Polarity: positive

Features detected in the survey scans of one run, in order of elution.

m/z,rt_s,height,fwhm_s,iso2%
128.954,703,3.1e1,9,-
112.518,704,1.7e1,15,-
186.963,705,3.1e1,6,-
117.963,706,1.2e1,3,-
520.353,706,1.2e1,5,-
165.990,706,1.9e1,4,-
138.979,706,9.1e0,7,-
478.288,707,1.1e1,3,-
1103.289,707,1.0e1,2,-
139.991,707,4.2e1,20,-
130.970,708,2.0e1,9,-
241.888,708,1.2e1,6,-
156.995,709,1.2e1,4,-
243.888,710,1.1e1,6,-
111.982,710,1.3e1,4,-
497.346,711,2.5e1,7,-
137.972,711,1.3e1,4,-
111.523,713,3.3e1,19,-
507.281,713,4.8e1,5,-
471.254,713,3.7e1,6,-
113.969,714,3.4e1,6,-
561.206,714,1.3e1,3,-
140.958,714,1.1e1,2,-
158.007,714,1.7e1,5,-
130.010,714,1.0e1,16,-
660.504,715,1.5e1,4,-
253.046,715,1.2e1,4,-
454.376,715,1.2e1,3,-
616.467,716,2.9e1,4,-
128.955,716,2.0e1,15,-
117.968,716,1.1e1,5,-
101.012,716,1.0e1,4,-
182.971,717,2.4e1,4,-
128.955,717,2.0e1,15,-
393.333,717,1.1e1,3,-
572.439,718,4.5e1,7,-
143.964,718,3.0e1,25,-
577.399,718,1.5e1,5,-
100.013,718,1.3e1,12,-
145.961,719,1.6e1,9,-
542.427,720,1.2e1,6,-
467.365,720,3.2e1,8,-
485.393,721,2.8e1,6,-
140.998,721,1.7e1,5,-
489.348,721,3.4e1,5,-
498.399,721,2.7e1,8,-
241.895,721,1.6e1,2,-
269.215,721,1.1e1,8,-
415.311,722,2.4e1,8,-
468.393,723,3.3e1,5,-
446.325,723,2.9e1,5,-
467.355,723,2.0e1,5,-
349.301,723,1.7e1,5,-
115.969,723,2.9e1,12,-
381.347,723,1.8e1,6,-
336.295,724,5.1e1,4,-
468.384,724,3.6e1,6,-
184.990,724,3.1e1,3,-
141.002,724,1.9e1,4,-
141.990,724,1.4e1,4,-
141.963,725,3.5e1,16,-
352.316,725,2.6e1,6,-
322.294,725,1.7e1,3,-
117.963,725,1.3e1,10,-
112.965,725,1.1e1,8,-
371.279,725,2.2e1,6,-
184.993,726,3.6e1,12,-
455.309,727,4.0e1,3,-
112.520,727,2.1e1,22,-
142.994,727,1.5e1,4,-
459.333,727,1.5e1,8,-
140.960,727,1.0e1,6,-
350.324,728,1.7e1,5,-
371.290,729,2.4e1,9,-
130.968,729,1.6e1,4,-
415.312,730,2.3e1,6,-
394.355,730,2.0e1,5,-
182.999,730,1.1e1,4,-
138.984,730,1.0e1,4,-
597.315,731,4.7e1,5,-
349.299,731,2.2e1,7,-
241.895,731,1.9e1,5,-
498.363,731,3.3e1,8,-
101.072,731,1.7e1,10,-
130.971,733,1.6e1,16,-
243.891,733,1.1e1,8,-
165.994,734,1.9e1,4,-
184.987,734,3.1e1,4,-
154.969,734,1.2e1,6,-
159.966,734,1.0e1,3,-
158.010,735,1.7e1,7,-
327.258,735,1.6e1,10,-
433.247,736,1.5e1,8,-
130.011,736,1.0e1,11,-
139.992,737,4.7e1,31,-
182.966,737,2.4e1,11,-
415.226,737,1.3e1,5,-
125.974,737,1.2e1,9,-
410.340,737,9.6e0,3,-
839.511,738,1.3e1,3,-
371.284,738,1.3e1,6,-
138.974,738,1.0e1,6,-
115.969,739,2.4e1,15,-
349.297,739,1.3e1,4,-
223.993,739,1.7e1,5,-
115.966,740,3.0e1,12,-
140.999,740,2.8e1,25,-
128.954,740,2.0e1,18,-
112.963,742,1.0e1,6,-
158.005,742,1.6e1,8,-
184.991,743,4.5e1,12,-
113.967,743,3.6e1,13,-
117.958,743,1.0e1,4,-
143.966,743,3.6e1,7,-
110.020,743,3.4e1,60,-
327.257,744,9.8e0,5,-
112.518,744,2.1e1,5,-
600.473,746,1.0e1,5,-
126.969,746,9.1e0,5,-
243.891,747,1.9e1,4,-
142.993,747,1.1e1,4,-
101.010,747,1.0e1,9,-
480.309,747,2.0e1,7,-
556.460,748,1.4e1,3,-
101.074,748,1.0e1,2,-
156.996,748,1.1e1,7,-
138.981,749,1.3e1,3,-
160.987,749,9.3e0,5,-
223.994,750,1.4e1,9,-
512.424,750,1.6e1,3,-
600.473,750,9.1e0,4,-
113.964,751,3.0e1,4,-
165.991,751,1.9e1,18,-
111.987,751,1.1e1,5,-
141.986,752,2.4e1,5,-
158.968,753,4.9e1,19,-
141.959,753,2.3e1,2,-
145.960,753,1.5e1,5,-
839.512,753,1.7e1,6,-
158.007,753,1.5e1,8,-
149.026,754,2.6e1,5,-
241.891,755,2.0e1,7,-
130.970,755,1.4e1,3,-
125.969,755,1.1e1,2,-
143.962,755,3.0e1,11,-
468.388,756,1.9e1,3,-
840.499,756,1.4e1,8,-
186.977,757,3.3e1,3,-
223.993,757,2.3e1,3,-
141.965,757,3.1e1,4,-
149.029,757,2.1e1,6,-
473.355,758,1.8e1,5,-
182.974,759,3.1e1,6,-
473.351,761,2.9e1,5,-
154.977,761,2.3e1,8,-
137.967,761,1.2e1,10,-
158.966,762,4.7e1,10,-
184.992,762,4.3e1,15,-
839.519,762,1.9e1,6,-
158.970,763,3.4e1,4,-
840.510,763,1.2e1,6,-
117.963,764,1.3e1,9,-
101.071,765,1.1e1,10,-
141.990,765,2.7e1,5,-
385.291,765,1.2e1,4,-
407.335,765,1.0e1,7,-
101.510,765,1.0e1,4,-
158.966,766,4.5e1,4,-
137.970,766,1.0e1,5,-
130.012,767,1.0e1,7,-
241.889,767,2.0e1,6,-
142.991,767,1.2e1,6,-
839.515,768,2.0e1,4,-
424.369,768,1.9e1,6,-
138.975,768,1.0e1,5,-
429.323,768,3.5e1,6,-
468.401,768,1.7e1,7,-
256.914,768,1.1e1,5,-
340.367,768,1.0e1,7,-
385.297,769,2.3e1,4,-
130.976,769,1.3e1,5,-
512.418,769,1.1e1,8,-
141.961,769,3.5e1,9,-
394.357,770,1.2e1,5,-
556.457,770,1.0e1,6,-
112.519,770,2.9e1,23,-
243.887,771,2.1e1,9,-
186.961,771,2.1e1,4,-
145.957,771,1.6e1,4,-
856.522,772,1.1e1,2,-
438.376,772,1.0e1,4,-
117.965,772,1.5e1,2,-
473.350,773,1.4e1,9,-
241.890,773,2.0e1,3,-
256.926,773,1.1e1,5,-
335.266,774,1.2e1,4,-
158.966,775,3.4e1,7,-
363.315,775,2.3e1,3,-
125.968,775,1.5e1,4,-
531.281,775,1.2e1,3,-
243.891,775,1.8e1,5,-
491.277,775,1.7e1,6,-
142.995,776,1.8e1,4,-
145.960,777,1.8e1,8,-
154.973,777,1.5e1,4,-
113.968,777,2.9e1,19,-
156.995,777,1.3e1,6,-
429.325,778,2.2e1,5,-
394.353,778,1.4e1,5,-
158.969,779,3.8e1,10,-
113.017,779,2.8e1,37,-
182.968,780,3.0e1,12,-
839.511,780,2.7e1,9,-
182.975,782,2.8e1,4,-
141.961,782,2.6e1,8,-
101.072,782,2.0e1,4,-
115.968,782,3.1e1,37,-
184.990,783,4.7e1,22,-
141.990,783,2.9e1,8,-
117.965,783,1.6e1,8,-
110.020,784,3.4e1,63,-
839.521,784,2.6e1,3,-
241.886,784,1.9e1,10,-
394.357,784,1.0e1,3,-
113.965,785,2.7e1,4,-
385.298,785,1.8e1,4,-
114.018,785,1.0e1,6,-
141.000,785,3.1e1,11,-
128.956,785,1.4e1,7,-
429.322,786,1.1e1,5,-
112.969,786,1.0e1,5,-
141.962,787,3.4e1,16,-
112.521,787,2.6e1,3,-
125.971,787,1.0e1,4,-
184.993,787,4.4e1,7,-
101.508,787,1.2e1,6,-
570.454,788,1.2e1,5,-
142.999,788,1.2e1,5,-
141.000,789,3.6e1,8,-
115.968,789,3.2e1,27,-
165.991,789,2.1e1,6,-
840.516,789,1.9e1,6,-
840.503,790,1.9e1,5,-
256.925,790,1.3e1,5,-
570.477,790,1.2e1,6,-
143.966,791,4.2e1,8,-
243.891,791,2.6e1,22,-
115.965,791,2.5e1,5,-
526.449,792,1.9e1,4,-
140.955,792,1.1e1,8,-
101.012,793,9.1e0,10,-
839.517,794,2.8e1,8,-
128.957,794,1.2e1,3,-
241.891,794,2.1e1,6,-
117.964,794,1.5e1,20,-
145.959,795,2.2e1,10,-
487.361,795,1.3e1,2,-
101.075,795,1.2e1,7,-
143.963,796,4.5e1,8,-
337.275,796,2.3e1,4,-
158.006,796,1.3e1,7,-
112.965,796,1.1e1,5,-
142.994,799,1.8e1,10,-
895.421,799,1.4e1,5,-
417.251,799,1.1e1,4,-
897.433,800,1.0e1,7,-
223.993,800,2.3e1,9,-
839.495,801,3.1e1,7,-
156.999,801,1.5e1,8,-
284.919,802,1.8e1,3,-
138.979,803,1.2e1,4,-
286.913,803,9.8e0,4,-
245.890,803,1.9e1,5,-
137.968,803,1.4e1,8,-
178.996,803,1.1e1,4,-
340.373,803,1.0e1,6,-
182.969,804,3.8e1,20,-
482.420,806,1.2e1,7,-
186.975,806,3.3e1,7,-
487.367,806,1.6e1,9,-
839.511,807,3.3e1,7,-
145.959,807,2.1e1,22,-
284.922,807,1.3e1,5,-
223.995,808,2.5e1,5,-
417.242,808,1.7e1,7,-
443.350,808,1.4e1,7,-
128.951,808,1.1e1,3,-
158.969,809,2.9e1,8,-
145.962,809,1.9e1,5,-
138.982,810,1.0e1,6,-
337.282,811,4.4e1,8,-
165.990,811,1.6e1,4,-
473.275,812,4.1e1,8,-
531.280,812,1.6e1,5,-
565.212,812,1.5e1,8,-
491.281,812,5.1e1,10,-
125.975,813,1.1e1,4,-
182.196,813,1.1e1,6,-
509.291,813,2.8e1,9,-
245.889,813,1.5e1,6,-
142.995,813,1.4e1,3,-
685.132,813,9.1e0,5,-
483.282,814,3.7e1,8,-
270.102,814,2.6e1,10,-
541.196,814,2.6e1,10,-
896.415,814,1.2e1,5,-
300.978,814,1.2e1,5,-
580.209,814,1.2e1,3,-
302.987,815,2.9e1,6,-
839.525,815,2.8e1,6,-
505.258,815,5.1e1,10,-
539.193,815,4.9e1,7,-
290.612,815,2.0e1,5,-
154.972,816,2.0e1,8,-
839.512,816,2.8e1,5,-
101.073,816,1.8e1,9,-
271.098,816,1.4e1,7,-
243.890,817,3.2e1,11,-
141.987,817,3.9e1,7,-
141.001,817,3.7e1,13,-
158.009,817,1.4e1,4,-
223.992,818,2.3e1,11,-
840.522,818,2.1e1,13,-
448.262,818,1.3e1,3,-
144.985,818,1.0e1,4,-
856.537,818,1.4e1,4,-
141.960,819,2.7e1,4,-
186.984,819,3.9e1,7,-
141.992,819,3.2e1,5,-
241.891,819,1.9e1,4,-
140.962,819,1.2e1,3,-
443.345,820,1.5e1,3,-
138.986,820,1.0e1,5,-
113.967,820,2.3e1,5,-
245.886,821,1.7e1,6,-
101.012,821,1.0e1,10,-
313.907,821,1.0e1,6,-
117.968,822,1.3e1,5,-
408.371,822,1.1e1,4,-
839.516,823,3.7e1,8,-
145.963,823,2.4e1,3,-
417.244,823,1.7e1,9,-
125.970,823,1.1e1,8,-
101.012,823,1.0e1,10,-
897.415,824,1.0e1,3,-
115.967,824,3.6e1,30,-
556.445,824,1.5e1,4,-
156.996,824,1.3e1,6,-
443.335,825,1.8e1,5,-
186.986,826,2.7e1,3,-
336.333,826,1.9e1,6,-
114.017,826,1.7e1,5,-
113.967,827,2.5e1,10,-
137.969,827,1.5e1,12,-
100.960,827,9.8e0,4,-
524.382,828,1.7e1,3,-
140.963,828,1.3e1,4,-
256.919,828,1.2e1,7,-
417.254,829,1.7e1,3,-
897.412,829,1.2e1,3,-
380.337,829,1.0e1,3,-
468.395,830,1.1e1,6,-
263.245,830,1.0e1,7,-
158.967,830,2.3e1,4,-
243.891,831,4.1e1,15,-
408.376,832,1.3e1,6,-
182.968,832,3.5e1,6,-
438.397,832,1.4e1,5,-
141.962,833,3.6e1,16,-
113.018,833,3.5e1,44,-
101.507,833,1.0e1,8,-
895.435,833,1.5e1,3,-
313.917,833,1.0e1,5,-
417.243,835,1.5e1,10,-
429.322,835,1.0e1,4,-
165.993,835,1.8e1,12,-
100.962,835,1.0e1,3,-
707.507,835,9.1e0,10,-
702.547,836,1.4e1,6,-
614.492,836,1.1e1,6,-
101.509,836,1.1e1,13,-
241.887,838,2.1e1,5,-
241.894,838,2.4e1,5,-
840.502,838,1.6e1,9,-
614.508,838,1.5e1,4,-
895.414,839,2.2e1,7,-
117.964,839,1.8e1,9,-
112.520,840,3.5e1,61,-
182.191,840,1.0e1,6,-
186.984,840,3.4e1,8,-
114.018,840,1.0e1,8,-
141.988,841,4.7e1,11,-
284.917,841,2.2e1,7,-
142.995,841,2.0e1,12,-
153.958,841,1.0e1,3,-
113.970,843,2.0e1,12,-
145.960,843,3.0e1,21,-
100.014,844,2.1e1,5,-
452.414,844,1.1e1,8,-
839.512,845,3.6e1,3,-
